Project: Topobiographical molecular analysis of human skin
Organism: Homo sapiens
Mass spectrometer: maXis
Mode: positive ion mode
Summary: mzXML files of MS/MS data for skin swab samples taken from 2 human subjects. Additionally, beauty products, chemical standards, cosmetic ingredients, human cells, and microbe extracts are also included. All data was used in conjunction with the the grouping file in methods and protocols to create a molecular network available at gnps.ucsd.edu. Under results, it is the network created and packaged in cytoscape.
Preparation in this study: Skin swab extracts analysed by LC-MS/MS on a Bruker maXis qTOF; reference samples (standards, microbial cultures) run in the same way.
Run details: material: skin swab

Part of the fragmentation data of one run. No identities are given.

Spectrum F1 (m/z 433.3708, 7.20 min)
133.085;128 | 221.133;170 | 232.133;116 | 318.695;116 | 326.714;163 | 329.186;283 | 329.697;182 | 371.797;128 | 416.309;213 | 424.818;999 | 425.318;469 | 427.244;163 | 427.296;655 | 427.799;585

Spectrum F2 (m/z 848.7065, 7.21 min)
117.093;394 | 121.101;338 | 133.084;591 | 138.094;323 | 237.112;366 | 244.116;338 | 343.211;338 | 539.350;352 | 635.384;338 | 807.984;436 | 831.603;999 | 832.604;562 | 833.615;338 | 846.556;366

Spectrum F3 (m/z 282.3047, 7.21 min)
109.101;646 | 111.116;533 | 121.104;473 | 123.116;338 | 125.137;503 | 135.115;435 | 142.123;338 | 149.019;338 | 163.148;330 | 191.175;293 | 243.224;285 | 247.244;946 | 248.252;285 | 265.255;999

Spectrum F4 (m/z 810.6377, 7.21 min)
109.102;186 | 222.141;254 | 252.171;203 | 253.198;212 | 333.276;203 | 337.100;254 | 421.780;229 | 549.309;203 | 681.236;246 | 789.578;229 | 806.606;999 | 807.609;728 | 808.635;220 | 808.920;229

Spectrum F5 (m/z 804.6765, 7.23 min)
105.033;131 | 133.087;204 | 134.086;153 | 189.088;142 | 205.141;142 | 221.133;255 | 337.114;131 | 397.250;142 | 462.329;182 | 661.787;153 | 736.078;159 | 787.579;999 | 788.587;324 | 802.502;187

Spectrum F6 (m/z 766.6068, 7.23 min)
106.083;206 | 151.111;206 | 183.130;215 | 308.264;206 | 309.059;215 | 353.268;231 | 365.142;471 | 413.245;248 | 441.293;206 | 450.296;198 | 745.553;215 | 761.599;248 | 762.592;924 | 763.586;999

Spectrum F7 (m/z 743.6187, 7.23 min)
133.086;812 | 161.122;412 | 177.112;999 | 221.139;700 | 265.169;537 | 269.276;337 | 285.278;687 | 286.192;375 | 309.190;674 | 365.134;412 | 373.332;412 | 479.392;362 | 629.348;350 | 727.548;362

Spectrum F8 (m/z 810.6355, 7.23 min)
155.069;683 | 160.083;578 | 185.012;762 | 288.203;526 | 298.006;526 | 300.055;526 | 363.165;604 | 367.245;552 | 424.000;578 | 531.918;604 | 626.464;631 | 754.341;552 | 806.603;999 | 807.513;578

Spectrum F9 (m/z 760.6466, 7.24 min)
133.084;154 | 161.111;126 | 177.112;304 | 196.096;135 | 221.134;154 | 265.166;196 | 285.277;233 | 309.186;140 | 329.305;173 | 444.096;173 | 449.302;135 | 743.553;999 | 744.547;598 | 745.558;145

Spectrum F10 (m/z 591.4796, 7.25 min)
105.070;46 | 107.085;46 | 109.102;67 | 127.038;50 | 135.046;48 | 157.104;46 | 393.351;48 | 411.363;999 | 412.365;361 | 412.904;48 | 413.368;125 | 414.377;52 | 429.374;154 | 430.379;95

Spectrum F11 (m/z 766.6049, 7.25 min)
265.158;628 | 283.270;600 | 328.964;656 | 337.100;628 | 362.354;828 | 366.138;999 | 371.127;600 | 398.233;600 | 425.024;628 | 450.323;714 | 496.377;628 | 762.608;800 | 763.602;856 | 764.587;742

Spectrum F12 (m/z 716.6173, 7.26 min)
117.090;185 | 133.086;191 | 175.097;91 | 177.111;477 | 197.228;91 | 221.138;135 | 265.166;183 | 285.276;183 | 329.305;97 | 353.214;101 | 503.313;165 | 699.527;999 | 700.531;345 | 701.535;109

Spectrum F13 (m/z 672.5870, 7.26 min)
117.092;55 | 133.085;217 | 177.113;112 | 221.137;118 | 265.165;126 | 285.279;77 | 309.190;66 | 329.303;84 | 330.306;74 | 353.214;72 | 459.276;78 | 655.499;999 | 656.500;266 | 657.500;107

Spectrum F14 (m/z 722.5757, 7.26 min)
179.114;410 | 188.998;392 | 201.143;482 | 264.818;553 | 331.717;464 | 356.253;464 | 381.111;624 | 381.247;428 | 439.925;517 | 453.273;428 | 456.343;446 | 718.545;428 | 719.550;999 | 720.571;482

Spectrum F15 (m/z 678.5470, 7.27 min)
337.105;647 | 338.107;98 | 365.136;999 | 366.139;275 | 367.146;73 | 675.531;90

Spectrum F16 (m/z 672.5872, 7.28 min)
133.086;301 | 163.074;52 | 177.112;200 | 197.231;45 | 221.137;75 | 241.251;49 | 285.280;149 | 309.194;77 | 329.308;60 | 353.219;89 | 459.281;116 | 655.498;999 | 656.504;365 | 657.505;79

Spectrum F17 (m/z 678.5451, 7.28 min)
337.105;535 | 338.109;144 | 339.120;47 | 365.135;999 | 366.140;195 | 367.137;45

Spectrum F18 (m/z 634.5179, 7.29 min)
89.941;461 | 198.145;480 | 247.082;519 | 288.858;576 | 336.860;500 | 337.111;864 | 365.142;692 | 430.336;500 | 543.281;576 | 614.474;999 | 630.513;845 | 631.370;480 | 631.515;788 | 632.444;673

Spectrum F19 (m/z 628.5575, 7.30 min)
133.086;193 | 177.112;149 | 221.138;122 | 265.165;59 | 285.278;116 | 309.191;83 | 327.196;41 | 329.306;100 | 397.246;47 | 415.253;135 | 567.448;61 | 611.473;999 | 612.475;280 | 613.482;87

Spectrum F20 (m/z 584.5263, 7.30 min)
133.088;226 | 161.118;60 | 177.111;223 | 221.138;169 | 270.281;78 | 285.276;239 | 286.279;72 | 329.304;175 | 371.228;125 | 435.368;63 | 567.447;999 | 568.450;351 | 569.453;79 | 570.467;69

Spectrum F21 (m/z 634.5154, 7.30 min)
158.079;403 | 265.145;438 | 280.789;561 | 295.162;456 | 307.268;648 | 336.762;421 | 337.107;438 | 365.127;491 | 425.315;999 | 439.341;613 | 558.174;421 | 560.341;438 | 614.488;544 | 631.495;438

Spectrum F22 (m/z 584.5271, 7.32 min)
133.085;175 | 177.112;165 | 221.138;96 | 265.165;71 | 285.277;149 | 327.201;43 | 329.305;101 | 371.226;175 | 567.446;999 | 568.449;367 | 569.451;82

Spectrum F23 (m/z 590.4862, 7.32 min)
104.066;615 | 149.140;589 | 222.143;666 | 282.280;589 | 337.105;999 | 365.137;666 | 365.248;589 | 415.240;589 | 521.338;640 | 531.281;666 | 555.401;640 | 570.460;845 | 587.484;666 | 588.402;640

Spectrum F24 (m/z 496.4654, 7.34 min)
133.087;150 | 135.103;58 | 177.114;118 | 241.254;49 | 283.175;196 | 284.179;46 | 285.278;122 | 329.303;47 | 479.394;999 | 480.397;287 | 481.400;41

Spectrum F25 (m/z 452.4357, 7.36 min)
127.147;43 | 133.087;189 | 177.112;64 | 195.126;69 | 197.229;74 | 239.149;390 | 240.151;71 | 285.279;155 | 286.284;42 | 329.316;48 | 435.368;999 | 436.372;304 | 437.370;69

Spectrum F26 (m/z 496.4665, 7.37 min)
127.145;63 | 133.087;149 | 177.113;114 | 201.162;69 | 221.140;71 | 283.175;179 | 284.176;58 | 285.277;144 | 297.191;58 | 329.307;76 | 391.344;46 | 479.394;999 | 480.402;291 | 482.398;46

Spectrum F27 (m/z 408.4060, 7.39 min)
133.086;172 | 151.098;44 | 177.113;144 | 195.122;534 | 196.128;88 | 197.228;56 | 285.276;54 | 391.341;999 | 392.347;345 | 393.350;60

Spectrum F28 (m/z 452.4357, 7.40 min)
115.924;104 | 133.088;145 | 144.082;112 | 151.101;97 | 177.108;153 | 197.231;145 | 239.147;354 | 285.276;123 | 286.278;127 | 407.334;130 | 435.367;999 | 436.367;336 | 437.413;112 | 447.075;97

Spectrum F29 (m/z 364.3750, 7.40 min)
105.031;55 | 113.143;60 | 133.086;322 | 139.154;58 | 141.162;75 | 151.096;999 | 152.101;111 | 163.075;53 | 164.079;104 | 197.227;135 | 285.279;127 | 347.315;777 | 348.317;262 | 349.310;55

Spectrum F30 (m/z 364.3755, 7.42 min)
105.035;180 | 105.066;134 | 107.969;134 | 127.149;129 | 133.088;180 | 151.096;999 | 155.180;221 | 161.080;129 | 163.078;175 | 191.183;139 | 197.220;165 | 243.097;185 | 347.315;896 | 348.322;283

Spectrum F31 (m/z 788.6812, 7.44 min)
168.112;226 | 173.152;999 | 221.131;226 | 231.196;365 | 231.270;208 | 247.191;208 | 289.234;461 | 336.860;217 | 337.100;261 | 338.848;226 | 546.228;226 | 546.362;208 | 771.596;356 | 772.574;339

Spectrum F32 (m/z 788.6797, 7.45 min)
173.152;888 | 228.206;389 | 231.200;999 | 251.253;481 | 262.114;389 | 289.251;407 | 291.201;389 | 295.164;444 | 347.282;389 | 365.125;444 | 365.148;666 | 728.202;462 | 771.581;444 | 772.601;740

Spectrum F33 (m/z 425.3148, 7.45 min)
109.104;999 | 167.083;884 | 171.077;807 | 192.102;884 | 201.165;768 | 217.196;845 | 299.274;999 | 321.174;768 | 353.276;768 | 379.330;922 | 389.229;768 | 389.303;768 | 405.305;922 | 423.354;922

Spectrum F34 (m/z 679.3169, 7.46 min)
337.105;659 | 338.107;144 | 365.136;999 | 366.139;272

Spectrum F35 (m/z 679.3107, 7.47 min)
337.104;464 | 338.108;146 | 365.135;999 | 366.140;318

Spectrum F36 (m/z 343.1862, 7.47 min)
105.033;321 | 163.075;999 | 164.079;208 | 320.861;43 | 341.287;48

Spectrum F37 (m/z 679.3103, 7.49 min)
337.104;530 | 338.105;136 | 365.136;999 | 366.140;228

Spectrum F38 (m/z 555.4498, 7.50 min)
177.111;140 | 301.161;133 | 309.279;999 | 310.286;126 | 337.100;130 | 537.436;193 | 546.889;347 | 547.386;273 | 547.895;168 | 549.365;235 | 549.869;165 | 553.290;116 | 553.331;116 | 553.368;109

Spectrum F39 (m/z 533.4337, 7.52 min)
123.117;127 | 309.280;999 | 310.285;570 | 311.287;205 | 365.140;151 | 435.364;161 | 457.351;180 | 467.998;136 | 524.870;921 | 525.375;443 | 525.871;156 | 527.358;414 | 527.854;185 | 531.362;341

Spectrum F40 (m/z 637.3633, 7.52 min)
111.080;385 | 147.119;433 | 163.016;361 | 175.018;457 | 325.202;553 | 337.021;999 | 337.103;505 | 393.092;373 | 449.783;313 | 487.302;325 | 581.241;746 | 582.245;517 | 609.276;313 | 634.391;337

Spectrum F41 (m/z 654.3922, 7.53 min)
91.057;80 | 151.013;63 | 169.082;66 | 337.023;138 | 337.104;999 | 338.029;77 | 338.110;486 | 339.110;86 | 393.087;119 | 468.854;66 | 469.121;83 | 581.250;72 | 637.306;591 | 638.309;486

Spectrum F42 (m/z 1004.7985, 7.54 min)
109.098;85 | 132.992;95 | 147.111;74 | 206.107;74 | 215.123;81 | 259.170;81 | 267.058;125 | 309.278;999 | 310.283;247 | 365.136;142 | 366.139;105 | 375.240;78 | 432.256;78 | 463.141;81

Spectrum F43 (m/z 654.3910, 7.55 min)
131.085;63 | 146.096;94 | 147.120;66 | 164.913;63 | 211.118;63 | 223.182;80 | 337.024;91 | 337.104;999 | 338.032;80 | 338.106;471 | 339.107;168 | 581.228;124 | 637.303;171 | 638.300;113

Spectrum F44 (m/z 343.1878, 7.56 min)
105.034;255 | 106.038;62 | 133.082;47 | 139.149;43 | 163.075;999 | 164.076;119 | 248.245;53 | 279.227;55 | 305.319;42

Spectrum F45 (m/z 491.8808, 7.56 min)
99.081;101 | 177.110;101 | 217.143;112 | 305.177;89 | 309.278;999 | 310.277;190 | 313.275;128 | 480.845;105 | 481.856;112 | 483.325;356 | 483.822;364 | 484.822;155 | 485.846;112 | 489.348;93

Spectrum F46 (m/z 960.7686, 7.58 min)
95.083;185 | 107.085;137 | 133.085;144 | 193.095;137 | 195.117;205 | 196.118;137 | 221.143;192 | 309.097;192 | 309.279;999 | 310.283;212 | 337.112;185 | 351.179;144 | 663.465;178 | 912.526;137

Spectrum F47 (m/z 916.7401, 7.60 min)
133.086;111 | 229.921;96 | 250.907;88 | 256.960;90 | 265.942;93 | 309.279;999 | 310.281;297 | 321.925;80 | 453.954;90 | 545.961;106 | 565.971;230 | 677.975;367 | 789.994;199 | 900.629;106

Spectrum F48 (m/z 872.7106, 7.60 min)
99.047;44 | 120.090;46 | 248.941;46 | 309.279;999 | 310.280;237 | 336.306;41 | 429.198;46 | 596.350;41 | 855.596;68 | 856.619;61 | 857.638;53

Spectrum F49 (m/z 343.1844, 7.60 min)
105.033;695 | 106.036;87 | 107.083;47 | 132.040;49 | 163.075;999 | 164.078;330 | 201.156;42 | 223.128;45 | 255.267;42 | 267.172;51 | 319.185;42 | 319.679;53 | 341.114;72 | 341.270;57

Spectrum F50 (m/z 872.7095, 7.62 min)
105.035;82 | 141.091;85 | 159.050;69 | 171.092;69 | 276.240;69 | 309.279;999 | 310.281;170 | 312.296;75 | 319.146;72 | 335.293;75 | 406.262;75 | 441.393;95 | 556.310;72 | 837.592;69

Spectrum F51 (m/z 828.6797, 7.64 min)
109.102;92 | 115.112;71 | 173.154;84 | 188.102;74 | 231.192;161 | 237.133;66 | 251.177;71 | 309.278;999 | 310.283;156 | 329.208;66 | 465.352;71 | 811.575;237 | 812.573;103 | 826.588;92

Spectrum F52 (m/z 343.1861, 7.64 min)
105.033;375 | 106.039;61 | 163.076;999 | 164.080;136

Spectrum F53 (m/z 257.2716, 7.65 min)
103.074;999 | 107.086;368 | 109.100;570 | 111.122;368 | 117.092;893 | 121.100;359 | 135.116;561 | 145.122;342 | 149.130;789 | 153.126;368 | 159.137;543 | 163.077;823 | 173.153;613 | 202.189;385

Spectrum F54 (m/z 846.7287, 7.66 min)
115.111;287 | 157.103;237 | 173.152;742 | 231.196;999 | 257.215;237 | 289.237;415 | 313.208;346 | 331.213;356 | 351.197;257 | 405.757;267 | 551.360;257 | 829.616;475 | 844.441;277 | 844.538;336

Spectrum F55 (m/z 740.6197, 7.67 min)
97.090;47 | 109.102;71 | 155.111;49 | 291.265;95 | 309.279;999 | 310.281;287 | 311.288;71 | 336.291;64 | 337.109;61 | 441.360;61 | 505.418;47 | 723.519;201 | 724.516;88 | 725.518;127

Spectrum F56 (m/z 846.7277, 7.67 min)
115.112;406 | 173.153;999 | 189.156;437 | 207.099;421 | 231.194;968 | 232.199;375 | 233.176;546 | 249.189;390 | 289.238;765 | 292.237;375 | 310.234;390 | 606.892;390 | 829.621;702 | 830.614;453

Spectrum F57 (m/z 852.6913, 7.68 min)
199.140;500 | 273.152;442 | 289.237;442 | 299.931;442 | 318.167;480 | 365.134;999 | 389.243;519 | 408.264;500 | 481.072;596 | 509.347;519 | 564.362;442 | 834.539;500 | 849.574;538 | 851.133;615

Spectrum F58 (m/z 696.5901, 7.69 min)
95.090;70 | 105.068;105 | 133.087;113 | 175.147;68 | 211.144;63 | 244.193;63 | 309.279;999 | 310.280;156 | 311.287;63 | 358.248;58 | 381.272;103 | 679.503;374 | 680.498;188 | 694.469;95

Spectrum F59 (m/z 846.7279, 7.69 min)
115.112;457 | 117.091;393 | 173.151;999 | 177.152;298 | 231.194;319 | 289.238;617 | 339.152;266 | 365.128;361 | 387.242;287 | 451.310;276 | 829.608;436 | 830.637;266 | 843.534;266 | 844.612;266

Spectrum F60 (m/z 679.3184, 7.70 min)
337.105;595 | 338.108;105 | 365.136;999 | 366.140;248 | 367.137;49
